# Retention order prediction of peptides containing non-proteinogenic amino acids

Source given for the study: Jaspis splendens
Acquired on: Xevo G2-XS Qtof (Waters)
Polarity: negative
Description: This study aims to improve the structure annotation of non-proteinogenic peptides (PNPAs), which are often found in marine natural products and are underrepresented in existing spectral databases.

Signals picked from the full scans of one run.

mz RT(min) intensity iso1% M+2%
388.940 0.72 8.8e3 - -
473.927 0.72 1.0e3 - -
842.859 0.72 8.3e2 - -
390.936 0.72 1.5e3 26 -
958.846 0.72 1.1e3 - -
588.904 0.72 8.3e2 - -
957.844 0.72 6.9e2 - -
846.869 0.72 6.7e2 39 40
731.886 0.72 1.4e3 - -
159.979 0.72 1.9e3 - -
115.992 0.72 1.1e3 - -
842.864 0.72 7.3e2 - -
505.920 0.73 8.7e2 - -
376.911 0.73 7.9e2 - -
473.921 0.73 6.8e2 - -
116.986 0.73 8.3e2 - -
682.890 0.73 7.8e2 - -
115.989 0.73 7.1e2 - -
244.966 0.73 1.5e3 - -
570.906 0.73 1.0e3 38 -
684.886 0.73 6.8e2 - -
276.955 0.74 1.3e3 - -
244.963 0.74 1.2e3 - -
684.900 0.74 7.4e2 - -
454.926 0.74 1.9e3 45 46
568.913 0.74 1.4e3 - -
524.906 0.74 8.7e2 - -
704.886 0.74 8.5e2 - -
706.884 0.74 7.0e2 - -
522.915 0.74 2.5e3 - -
590.901 0.74 2.0e3 60 -
524.917 0.74 9.6e2 - -
637.897 0.74 6.5e2 - -
658.886 0.74 1.2e3 45 82
591.919 0.74 8.5e2 - -
774.877 0.74 6.7e2 - -
728.879 0.75 1.0e3 - -
727.880 0.75 7.0e2 - -
158.979 0.75 1.3e4 - -
408.936 0.75 7.5e3 28 28
544.913 0.75 3.0e3 35 40
340.948 0.75 2.0e3 33 39
476.922 0.75 3.4e3 40 30
544.909 0.75 3.4e3 31 35
160.977 0.75 2.3e3 - -
613.903 0.75 8.0e2 - -
862.854 0.75 7.0e2 - -
612.900 0.75 3.2e3 39 37
227.968 0.75 3.1e3 - -
680.887 0.75 2.0e3 - -
748.876 0.75 1.4e3 - -
816.862 0.75 1.3e3 - -
680.880 0.76 1.6e3 - -
884.853 0.76 9.7e2 - -
226.967 0.76 1.5e4 - -
430.930 0.76 3.1e3 - -
228.965 0.76 2.5e3 - -
703.891 0.76 7.3e2 - -
635.893 0.76 7.3e2 - -
362.942 0.76 1.4e4 18 16
294.954 0.76 1.1e4 19 -
566.905 0.76 3.9e3 26 20
498.918 0.76 3.0e3 30 -
634.893 0.76 2.8e3 23 -
839.856 0.76 6.6e2 83 -
770.868 0.76 2.3e3 32 -
838.864 0.76 1.3e3 - -
1042.818 0.76 1.3e3 - -
974.835 0.76 8.7e2 44 -
1110.803 0.76 8.1e2 - -
704.890 0.76 6.6e2 - -
702.879 0.76 2.2e3 - -
838.854 0.76 1.4e3 - -
906.843 0.76 1.2e3 - -
431.933 0.76 8.5e2 - -
985.816 0.76 6.6e2 - -
1223.785 0.77 7.4e2 - -
826.866 0.77 6.5e2 - -
985.833 0.77 1.2e3 36 -
1087.823 0.77 7.8e2 - -
521.927 0.77 6.9e2 - -
1019.818 0.77 1.1e3 46 -
1012.795 0.78 9.6e2 - -
1404.781 0.78 8.5e2 - -
1053.822 0.78 7.5e2 - -
521.916 0.78 1.3e3 - -
1087.812 0.78 8.5e2 - -
936.819 0.78 6.6e2 - -
1438.731 0.78 6.5e2 - -
1031.330 0.79 1.1e3 - -
902.824 0.79 9.5e2 - -
566.899 0.79 7.8e2 - -
520.912 0.79 1.4e4 - -
792.864 0.79 7.8e3 - -
1098.811 0.79 2.4e3 - -
1030.820 0.79 2.1e3 35 -
604.874 0.79 1.9e3 - -
657.890 0.79 1.2e3 45 -
1540.719 0.79 7.3e2 - -
1378.755 0.79 7.1e2 - -
112.986 0.79 2.5e4 2 -
588.901 0.79 1.5e4 - -
384.937 0.79 1.4e4 7 -
860.852 0.79 5.9e3 - -
1064.815 0.79 3.8e3 28 -
1132.804 0.79 3.8e3 - -
740.851 0.79 2.0e3 - -
672.862 0.79 1.7e3 - -
536.886 0.79 1.5e3 - -
808.848 0.79 1.5e3 - -
1106.791 0.79 1.2e3 28 -
725.873 0.79 1.1e3 - -
468.899 0.79 1.1e3 - -
590.909 0.79 9.5e2 - -
1302.775 0.79 9.3e2 - -
1370.751 0.79 7.3e2 48 -
248.962 0.79 2.7e4 5 -
316.949 0.79 2.1e4 6 4
724.876 0.79 8.8e3 14 -
928.839 0.79 5.4e3 - -
1200.792 0.79 2.9e3 - -
1268.779 0.79 2.0e3 27 -
970.822 0.79 1.8e3 - -
1012.800 0.79 1.3e3 47 -
1080.780 0.79 9.3e2 - -
521.907 0.79 9.1e2 - -
1065.307 0.79 7.9e2 - -
1352.738 0.79 7.6e2 - -
868.835 0.79 7.4e2 - -
656.888 0.79 9.3e3 - -
1166.800 0.79 1.9e3 - -
962.833 0.79 1.9e3 18 -
793.867 0.79 1.2e3 39 -
997.325 0.79 9.3e2 91 -
944.805 0.79 8.9e2 - -
1167.293 0.79 7.8e2 77 -
1684.681 0.79 6.6e2 - -
180.973 0.80 8.0e3 - -
589.900 0.80 1.6e3 - -
1174.782 0.80 1.4e3 37 -
944.814 0.80 1.1e3 - -
1208.779 0.80 1.1e3 37 -
1148.780 0.80 1.0e3 - -
963.334 0.80 9.5e2 - -
1344.763 0.80 8.8e2 32 -
566.912 0.80 8.5e2 - -
997.340 0.80 7.7e2 - -
826.845 0.80 6.5e2 - -
452.925 0.80 1.5e4 11 3
996.829 0.80 5.2e3 16 -
1038.809 0.80 1.7e3 - -
894.849 0.80 1.7e3 - -
1404.756 0.80 1.5e3 - -
1140.800 0.80 1.3e3 - -
1242.768 0.80 9.0e2 42 -
1302.757 0.80 7.7e2 - -
895.349 0.80 6.6e2 - -
876.826 0.80 2.0e3 - -
1072.803 0.80 1.8e3 24 -
1336.768 0.80 1.8e3 - -
1004.816 0.80 1.6e3 34 -
1234.786 0.80 1.3e3 - -
936.826 0.80 1.2e3 19 -
1472.744 0.80 1.1e3 - -
1106.817 0.80 7.5e2 - -
1201.293 0.80 7.3e2 - -
725.895 0.80 6.8e2 - -
1065.322 0.80 1.1e3 - -
1133.798 0.80 9.2e2 - -
1276.773 0.80 9.1e2 - -
1216.765 0.80 6.5e2 - -
902.835 0.80 7.9e2 - -
826.863 0.80 7.6e2 - -
1302.776 0.80 1.1e3 - -
1073.299 0.81 7.8e2 - -
1310.761 0.81 7.6e2 - -
1072.816 0.81 7.0e2 - -
1039.316 0.81 6.6e2 - -
1065.803 0.81 6.5e2 - -
1099.313 0.81 8.6e2 70 -
793.877 0.81 7.0e2 - -
1438.736 0.81 6.8e2 - -
740.863 0.81 1.1e3 - -
1336.756 0.81 1.1e3 - -
113.988 0.81 7.0e2 - -
1138.317 0.81 8.0e2 - -
463.944 0.82 2.0e3 - -
1007.835 0.82 9.0e2 - -
871.882 0.82 7.7e2 - -
871.870 0.82 1.3e3 - -
1075.833 0.82 7.4e2 24 -
939.867 0.82 7.2e2 - -
395.958 0.82 3.3e3 11 -
599.920 0.82 2.8e3 - -
667.909 0.82 2.6e3 16 6
735.898 0.82 2.4e3 16 -
1007.855 0.82 1.3e3 - -
1075.845 0.82 7.5e2 - -
327.971 0.82 2.8e3 - -
531.934 0.82 2.5e3 - -
